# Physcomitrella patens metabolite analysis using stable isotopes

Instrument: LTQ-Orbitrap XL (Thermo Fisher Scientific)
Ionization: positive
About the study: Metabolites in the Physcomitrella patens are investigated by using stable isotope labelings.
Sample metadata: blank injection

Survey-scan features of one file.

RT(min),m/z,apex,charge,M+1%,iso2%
45.19,241.074,1.3e4,-,-,-
45.19,224.989,7.3e3,-,-,-
45.19,368.228,6.8e3,-,-,-
45.19,532.312,6.4e3,-,-,-
45.19,602.390,6.3e3,-,-,-
45.19,474.270,6.0e3,-,-,-
45.19,301.201,5.5e3,-,-,-
45.19,279.232,5.0e3,-,-,-
45.19,533.424,4.7e3,-,-,-
45.19,514.411,4.6e3,-,-,-
45.24,834.558,6.4e3,-,-,-
45.24,613.165,6.0e3,-,-,-
45.24,610.239,4.2e3,-,-,-
45.28,454.462,3.0e4,-,-,-
45.28,139.988,7.4e3,-,-,-
45.28,198.164,6.5e3,-,-,-
45.28,486.416,6.3e3,-,-,-
45.28,574.359,6.3e3,-,-,-
45.28,263.164,6.2e3,-,-,-
45.28,584.215,6.0e3,-,-,-
45.28,558.400,5.2e3,-,-,-
45.28,318.228,4.2e3,-,-,-
45.28,582.348,4.1e3,-,-,-
45.32,416.337,9.2e3,-,-,-
45.32,646.416,8.3e3,-,-,-
45.32,690.443,7.0e3,-,-,-
45.32,622.344,6.8e3,-,-,-
45.32,422.348,6.1e3,-,-,-
45.32,388.306,5.8e3,-,-,-
45.32,414.322,5.2e3,-,-,-
45.32,678.443,4.8e3,-,-,-
45.32,378.212,4.6e3,-,-,-
45.32,468.281,3.8e3,-,-,-
45.36,710.999,6.2e3,-,-,-
45.36,460.327,5.8e3,-,-,-
45.36,708.417,4.5e3,-,-,-
45.36,668.385,4.4e3,-,-,-
45.40,372.136,1.6e4,-,-,-
45.40,303.232,1.6e4,-,-,-
45.40,116.071,8.4e3,-,-,-
45.40,390.340,5.4e3,-,-,-
45.40,570.458,4.1e3,-,-,-
45.45,416.301,2.1e4,-,-,-
45.45,461.359,1.0e4,-,-,-
45.45,610.344,4.8e3,-,-,-
45.49,296.258,1.0e4,-,-,-
45.49,422.330,5.7e3,-,-,-
45.49,279.232,4.8e3,-,-,-
45.49,694.438,4.7e3,-,-,-
45.49,330.290,4.3e3,-,-,-
45.49,578.318,3.9e3,-,-,-
45.49,344.243,3.8e3,-,-,-
45.53,528.411,9.2e3,-,-,-
45.53,710.497,6.7e3,-,-,-
45.53,544.385,5.2e3,-,-,-
45.53,237.150,4.8e3,-,-,-
45.53,466.265,4.3e3,-,-,-
45.53,678.407,4.0e3,-,-,-
45.57,198.161,7.0e3,-,-,-
45.57,718.474,4.9e3,-,-,-
45.57,548.416,4.2e3,-,-,-
45.61,342.300,2.9e4,1,19,-
45.61,297.243,1.3e4,-,-,-
45.61,445.175,1.1e4,-,-,-
45.61,127.100,8.5e3,-,-,-
45.61,478.265,5.7e3,-,-,-
45.61,280.129,5.5e3,-,-,-
45.61,360.311,4.8e3,-,-,-
45.61,458.312,4.6e3,-,-,-
45.61,442.353,4.3e3,-,-,-
45.61,452.249,4.1e3,-,-,-
45.65,406.353,7.8e3,-,-,-
45.65,458.384,7.4e3,-,-,-
45.65,388.314,5.8e3,-,-,-
45.65,314.269,5.7e3,-,-,-
45.65,498.328,4.8e3,-,-,-
45.65,534.291,4.6e3,-,-,-
45.69,341.316,1.8e4,-,-,-
45.69,523.331,4.3e3,-,-,-
45.74,686.323,2.9e4,1,33,-
45.74,658.292,9.8e3,-,-,-
45.74,634.453,5.1e3,-,-,-
45.74,338.333,4.6e3,-,-,-
45.74,267.978,4.4e3,-,-,-
45.74,479.305,4.2e3,-,-,-
45.74,507.336,3.8e3,-,-,-
45.78,347.291,3.0e4,-,-,-
45.78,594.396,2.4e4,-,-,-
45.78,172.133,1.2e4,-,-,-
45.78,448.327,8.0e3,-,-,-
45.78,271.227,6.2e3,-,-,-
45.78,430.409,6.1e3,-,-,-
45.78,316.188,6.1e3,-,-,-
45.78,420.296,5.5e3,-,-,-
45.78,295.227,4.6e3,-,-,-
45.78,374.218,4.2e3,-,-,-
45.82,658.207,8.5e3,-,-,-
45.82,362.254,4.2e3,-,-,-
45.86,434.384,1.5e4,-,-,-
45.86,384.347,1.1e4,-,-,-
45.86,578.390,6.9e3,-,-,-
45.86,568.530,6.3e3,-,-,-
45.86,538.432,5.6e3,-,-,-
45.86,566.317,4.9e3,-,-,-
45.86,408.329,4.6e3,-,-,-
45.86,755.537,3.9e3,-,-,-
45.90,329.287,2.2e4,1,22,-
45.90,301.216,1.7e4,-,-,-
45.90,456.405,7.3e3,-,-,-
45.90,361.343,6.9e3,-,-,-
45.90,289.169,4.4e3,-,-,-
45.94,429.405,1.5e4,-,-,-
45.94,492.281,9.5e3,-,-,-
45.94,468.390,6.3e3,-,-,-
45.94,644.592,6.3e3,-,-,-
45.94,746.505,5.0e3,-,-,-
45.94,772.615,4.6e3,-,-,-
45.98,440.358,8.6e3,-,-,-
45.98,703.519,7.2e3,-,-,-
45.98,401.290,7.0e3,-,-,-
45.98,688.485,6.3e3,-,-,-
45.98,330.264,6.1e3,-,-,-
45.98,578.319,5.7e3,-,-,-
45.98,500.395,5.2e3,-,-,-
45.98,460.364,5.1e3,-,-,-
45.98,582.349,4.9e3,-,-,-
46.02,458.348,2.2e4,-,-,-
46.02,503.406,1.6e4,-,-,-
46.02,360.275,9.2e3,-,-,-
46.06,348.202,5.8e3,-,-,-
46.06,662.484,4.9e3,-,-,-
46.10,548.307,5.1e3,-,-,-
46.10,544.348,4.1e3,-,-,-
46.14,648.432,6.0e3,-,-,-
46.14,436.342,5.2e3,-,-,-
46.18,534.364,1.6e4,-,-,-
46.18,645.477,1.1e4,-,-,-
46.18,624.388,7.1e3,-,-,-
46.18,666.406,6.5e3,-,-,-
46.18,554.281,6.0e3,-,-,-
46.18,700.599,5.9e3,-,-,-
46.18,676.463,5.2e3,-,-,-
46.18,516.353,5.0e3,-,-,-
46.18,486.343,4.9e3,-,-,-
46.18,638.412,4.8e3,-,-,-
46.18,672.505,4.8e3,-,-,-
46.18,656.510,4.4e3,-,-,-
46.18,638.375,4.4e3,-,-,-
46.18,658.438,4.3e3,-,-,-
46.18,404.301,4.1e3,-,-,-
46.18,816.215,4.1e3,-,-,-
46.18,507.336,4.0e3,-,-,-
46.22,111.020,1.5e4,-,-,-
46.22,182.962,1.2e4,-,-,-
46.22,354.932,9.9e3,-,-,-
46.22,424.363,7.7e3,-,-,-
46.22,396.332,7.4e3,-,-,-
46.22,201.976,7.3e3,-,-,-
46.22,382.244,6.2e3,-,-,-
46.22,734.238,5.9e3,-,-,-
46.22,420.318,5.2e3,-,-,-
46.22,456.332,4.6e3,-,-,-
46.22,188.649,4.3e3,-,-,-
46.26,207.159,5.1e3,-,-,-
46.26,414.322,4.8e3,-,-,-
46.26,537.347,4.4e3,-,-,-
46.30,472.327,5.1e3,-,-,-
46.30,378.212,4.0e3,-,-,-
46.30,533.424,4.0e3,-,-,-
46.34,644.474,2.5e4,-,-,-
46.34,604.406,2.2e4,1,34,-
46.34,303.232,1.1e4,-,-,-
46.34,198.162,7.3e3,-,-,-
46.34,468.281,5.7e3,-,-,-
46.34,522.291,5.6e3,-,-,-
46.34,318.191,5.4e3,-,-,-
46.34,430.353,4.8e3,-,-,-
46.34,810.639,4.6e3,-,-,-
46.34,468.317,4.3e3,-,-,-
46.34,474.270,4.0e3,-,-,-
46.38,638.422,3.1e4,-,-,-
46.38,338.349,1.4e4,-,-,-
46.38,338.332,1.2e4,-,-,-
46.38,584.215,6.2e3,-,-,-
46.38,650.448,5.8e3,-,-,-
46.38,530.369,5.6e3,-,-,-
46.38,616.406,4.7e3,-,-,-
46.38,295.227,4.4e3,-,-,-
46.42,380.337,1.1e4,-,-,-
46.42,506.369,6.5e3,-,-,-
46.42,355.285,4.4e3,-,-,-
46.46,400.342,1.5e4,-,-,-
46.46,642.576,5.5e3,-,-,-
46.46,479.305,4.5e3,-,-,-
46.50,338.359,5.7e3,-,-,-
46.50,510.328,4.9e3,-,-,-
46.50,743.192,4.5e3,-,-,-
46.54,235.169,1.2e4,-,-,-
46.54,489.354,1.1e4,-,-,-
46.54,336.311,7.6e3,-,-,-
